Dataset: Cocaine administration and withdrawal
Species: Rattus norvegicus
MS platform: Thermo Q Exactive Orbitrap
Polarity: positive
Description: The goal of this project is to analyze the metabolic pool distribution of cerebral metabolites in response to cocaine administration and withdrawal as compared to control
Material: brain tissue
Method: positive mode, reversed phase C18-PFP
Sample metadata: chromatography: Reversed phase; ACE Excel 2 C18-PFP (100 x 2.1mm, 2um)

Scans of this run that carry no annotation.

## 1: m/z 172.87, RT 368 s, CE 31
141.11 / 100%

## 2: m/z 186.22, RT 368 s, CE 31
168.83 / 100%; 123.18 / 20%; 167.07 / 19%; 110.11 / 18%; 151.18 / 9%; 153.05 / 8%
154.10 / 6%; 157.08 / 3%; 140.15 / 3%; 150.52 / 3%

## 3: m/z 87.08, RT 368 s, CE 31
55.07 / 100%; 69.08 / 46%; 57.17 / 9%

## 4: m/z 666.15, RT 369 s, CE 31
647.42 / 100%; 609.25 / 94%; 648.55 / 81%; 633.59 / 75%; 634.60 / 72%; 632.82 / 48%
621.05 / 45%; 552.45 / 41%; 619.08 / 40%; 649.33 / 39%

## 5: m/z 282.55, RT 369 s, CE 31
265.10 / 100%; 250.97 / 77%; 153.13 / 71%; 249.97 / 68%; 236.98 / 47%; 239.08 / 29%
264.19 / 27%; 236.02 / 24%; 223.21 / 18%; 238.01 / 17%

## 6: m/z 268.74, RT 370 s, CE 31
223.11 / 100%; 224.85 / 68%; 237.07 / 60%; 251.09 / 55%; 222.12 / 46%; 236.01 / 28%
241.04 / 24%; 223.94 / 22%; 250.11 / 22%; 239.04 / 18%

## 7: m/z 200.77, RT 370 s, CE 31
157.00 / 100%; 168.99 / 84%; 183.11 / 72%; 182.17 / 44%; 154.08 / 35%; 143.19 / 26%
155.98 / 24%; 168.01 / 21%; 173.16 / 19%; 129.12 / 13%

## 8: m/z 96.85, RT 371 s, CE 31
69.23 / 100%; 79.11 / 91%; 55.08 / 23%; 68.12 / 11%

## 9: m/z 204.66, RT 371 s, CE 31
161.02 / 100%; 187.04 / 30%; 186.10 / 26%; 179.04 / 19%; 159.07 / 12%; 160.12 / 10%
171.97 / 9%; 158.02 / 7%; 177.01 / 7%; 173.02 / 6%

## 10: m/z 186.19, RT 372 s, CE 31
169.10 / 100%; 167.07 / 37%; 168.31 / 36%; 123.19 / 30%; 110.12 / 27%; 153.08 / 13%
151.17 / 12%; 139.15 / 11%; 154.10 / 9%; 141.09 / 7%

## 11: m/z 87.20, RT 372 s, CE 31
55.10 / 100%; 69.14 / 52%; 57.22 / 8%

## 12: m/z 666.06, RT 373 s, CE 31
647.57 / 100%; 646.67 / 58%; 633.44 / 56%; 634.10 / 49%; 618.72 / 43%; 648.59 / 41%
636.53 / 37%; 632.81 / 34%; 608.40 / 34%; 604.99 / 34%

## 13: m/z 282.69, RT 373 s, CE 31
265.14 / 100%; 251.07 / 86%; 250.02 / 58%; 236.99 / 49%; 264.14 / 35%; 239.04 / 30%
223.03 / 26%; 238.01 / 21%; 255.02 / 19%; 253.03 / 18%

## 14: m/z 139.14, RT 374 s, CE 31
121.05 / 100%; 107.04 / 67%; 138.98 / 14%; 125.02 / 11%

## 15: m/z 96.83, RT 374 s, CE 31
79.17 / 100%; 69.15 / 26%; 55.14 / 26%; 68.41 / 15%

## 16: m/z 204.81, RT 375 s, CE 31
160.98 / 100%; 186.11 / 29%; 187.04 / 25%; 179.00 / 24%; 173.05 / 19%; 159.01 / 15%
160.11 / 12%; 172.05 / 10%; 177.00 / 8%; 149.13 / 6%

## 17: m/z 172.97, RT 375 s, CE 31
141.09 / 100%; 140.01 / 4%

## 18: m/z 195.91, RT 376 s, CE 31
163.91 / 100%

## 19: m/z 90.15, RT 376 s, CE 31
72.02 / 100%; 62.16 / 44%; 61.50 / 36%; 58.15 / 8%; 73.12 / 5%; 89.92 / 5%

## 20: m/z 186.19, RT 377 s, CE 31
169.02 / 100%; 167.04 / 87%; 110.08 / 80%; 168.20 / 51%; 153.96 / 39%; 126.16 / 25%
123.13 / 19%; 140.10 / 17%; 157.03 / 16%; 139.10 / 13%

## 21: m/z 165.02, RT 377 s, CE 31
133.01 / 100%; 131.98 / 62%; 133.96 / 36%; 118.00 / 14%; 149.89 / 3%; 134.97 / 3%

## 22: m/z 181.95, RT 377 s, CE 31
149.96 / 100%; 149.02 / 75%; 134.17 / 63%; 133.16 / 32%; 135.13 / 27%; 167.98 / 6%
163.09 / 4%; 136.20 / 4%; 164.09 / 3%

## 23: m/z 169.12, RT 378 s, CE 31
136.99 / 100%; 151.06 / 55%; 141.07 / 16%; 150.07 / 13%; 123.16 / 8%; 136.15 / 6%
107.13 / 5%; 154.87 / 4%

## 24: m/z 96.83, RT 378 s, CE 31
79.17 / 100%; 69.18 / 80%; 66.99 / 20%; 55.14 / 8%; 82.16 / 4%

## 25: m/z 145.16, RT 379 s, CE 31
127.03 / 100%; 99.08 / 23%; 85.10 / 22%; 98.10 / 4%

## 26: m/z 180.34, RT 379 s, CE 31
134.13 / 100%; 133.15 / 63%; 135.07 / 22%; 152.09 / 11%; 163.07 / 8%; 162.11 / 8%
149.03 / 6%; 105.08 / 4%; 150.97 / 4%; 132.20 / 4%

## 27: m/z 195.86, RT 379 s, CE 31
163.98 / 100%

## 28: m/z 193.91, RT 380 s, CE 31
148.98 / 100%; 161.99 / 57%; 147.00 / 38%; 175.11 / 32%; 165.07 / 32%; 160.89 / 25%
176.09 / 12%; 120.88 / 10%; 166.07 / 9%; 163.02 / 9%

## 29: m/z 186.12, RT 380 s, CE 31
154.01 / 100%; 167.05 / 45%; 169.05 / 38%; 110.10 / 34%; 168.17 / 23%; 157.04 / 14%
153.28 / 13%; 126.10 / 11%; 141.05 / 11%; 142.98 / 10%

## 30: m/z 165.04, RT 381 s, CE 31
132.96 / 100%; 132.01 / 65%; 133.96 / 35%; 118.01 / 14%; 149.93 / 3%

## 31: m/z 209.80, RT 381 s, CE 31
177.94 / 100%; 177.20 / 15%; 167.13 / 12%; 139.09 / 11%; 163.06 / 10%; 164.03 / 9%
191.07 / 8%; 179.97 / 7%; 192.04 / 7%; 182.01 / 6%

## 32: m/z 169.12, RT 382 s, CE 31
151.09 / 100%; 137.00 / 68%; 141.10 / 27%; 150.21 / 18%; 123.13 / 15%; 107.11 / 8%
140.10 / 4%; 136.11 / 4%; 109.18 / 4%; 152.10 / 4%

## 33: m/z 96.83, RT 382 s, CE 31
79.10 / 100%; 69.21 / 67%; 55.14 / 15%; 67.06 / 13%; 97.09 / 11%; 68.13 / 11%

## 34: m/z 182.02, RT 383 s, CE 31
134.15 / 100%; 150.03 / 60%; 133.17 / 49%; 135.15 / 43%; 149.03 / 40%; 163.08 / 8%
154.07 / 8%; 136.19 / 7%; 164.07 / 6%; 167.92 / 4%

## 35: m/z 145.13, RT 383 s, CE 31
127.07 / 100%; 99.08 / 28%; 85.13 / 16%; 98.17 / 4%; 126.15 / 4%; 101.96 / 3%

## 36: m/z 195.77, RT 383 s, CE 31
164.05 / 100%

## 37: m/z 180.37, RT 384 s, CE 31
134.12 / 100%; 133.11 / 52%; 135.12 / 23%; 152.05 / 12%; 149.01 / 11%; 163.02 / 9%
162.03 / 7%; 147.92 / 4%; 160.96 / 3%

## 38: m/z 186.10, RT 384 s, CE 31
167.07 / 100%; 169.03 / 76%; 110.06 / 66%; 168.08 / 41%; 153.96 / 36%; 157.13 / 25%
170.02 / 21%; 123.12 / 20%; 139.10 / 18%; 140.14 / 18%

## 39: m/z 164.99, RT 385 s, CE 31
133.02 / 100%; 132.04 / 33%; 133.98 / 19%; 117.99 / 8%

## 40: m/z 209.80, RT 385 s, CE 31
177.94 / 100%; 163.01 / 9%; 164.01 / 7%; 139.06 / 6%; 167.16 / 6%; 176.92 / 6%
191.07 / 5%; 192.04 / 4%; 181.98 / 4%; 180.01 / 4%

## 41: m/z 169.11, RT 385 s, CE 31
151.09 / 100%; 137.00 / 45%; 141.13 / 23%; 150.33 / 17%; 123.21 / 14%; 107.09 / 8%
109.18 / 3%; 140.17 / 3%

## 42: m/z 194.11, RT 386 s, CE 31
161.98 / 100%; 149.01 / 36%; 146.97 / 14%; 165.02 / 7%; 176.06 / 7%; 175.04 / 6%
148.23 / 5%; 150.06 / 5%; 179.97 / 5%; 166.13 / 5%

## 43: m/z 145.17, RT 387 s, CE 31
127.03 / 100%; 99.19 / 26%; 85.11 / 13%; 98.31 / 3%; 126.19 / 3%

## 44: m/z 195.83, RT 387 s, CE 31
164.04 / 100%

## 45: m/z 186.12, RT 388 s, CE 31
167.05 / 100%; 168.98 / 84%; 110.11 / 64%; 168.08 / 41%; 170.01 / 40%; 157.10 / 24%
142.99 / 18%; 140.14 / 15%; 123.21 / 15%; 139.08 / 14%

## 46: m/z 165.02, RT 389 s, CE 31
133.01 / 100%; 132.02 / 21%; 133.98 / 12%; 117.98 / 5%

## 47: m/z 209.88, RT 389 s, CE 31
177.90 / 100%; 164.00 / 7%; 163.05 / 7%; 139.06 / 5%; 167.18 / 4%

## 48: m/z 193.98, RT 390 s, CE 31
161.91 / 100%; 149.02 / 49%; 147.03 / 19%; 175.03 / 11%; 164.90 / 10%; 148.20 / 5%
179.91 / 4%; 176.10 / 4%; 166.11 / 4%; 150.03 / 4%

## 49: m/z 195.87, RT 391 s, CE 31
163.98 / 100%

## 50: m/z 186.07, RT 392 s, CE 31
167.06 / 100%; 169.00 / 59%; 110.06 / 52%; 170.07 / 48%; 168.08 / 28%; 156.99 / 20%
143.10 / 17%; 139.12 / 15%; 123.18 / 13%; 140.16 / 11%

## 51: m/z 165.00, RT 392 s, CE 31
132.97 / 100%; 132.02 / 31%; 133.97 / 18%; 118.02 / 6%

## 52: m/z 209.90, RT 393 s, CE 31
177.89 / 100%; 163.07 / 6%; 164.01 / 6%; 139.04 / 4%; 167.09 / 4%

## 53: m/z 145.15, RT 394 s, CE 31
127.04 / 100%; 99.11 / 28%; 85.14 / 14%; 126.36 / 6%; 98.13 / 3%

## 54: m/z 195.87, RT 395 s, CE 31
164.04 / 100%

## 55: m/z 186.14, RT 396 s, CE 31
169.07 / 100%; 167.06 / 77%; 170.09 / 57%; 110.12 / 44%; 168.32 / 43%; 123.10 / 21%
157.14 / 16%; 143.00 / 14%; 151.13 / 14%; 139.24 / 13%

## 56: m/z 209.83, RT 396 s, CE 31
177.90 / 100%; 162.99 / 6%; 163.97 / 6%; 167.11 / 3%; 139.07 / 3%

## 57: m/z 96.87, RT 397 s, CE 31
79.03 / 100%; 69.11 / 26%; 55.12 / 7%; 97.17 / 4%

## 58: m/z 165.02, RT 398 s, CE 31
132.96 / 100%; 132.01 / 39%; 133.98 / 21%; 117.99 / 9%

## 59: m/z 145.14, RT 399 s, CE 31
127.03 / 100%; 99.09 / 27%; 85.13 / 11%; 101.97 / 4%

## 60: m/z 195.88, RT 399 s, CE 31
164.04 / 100%
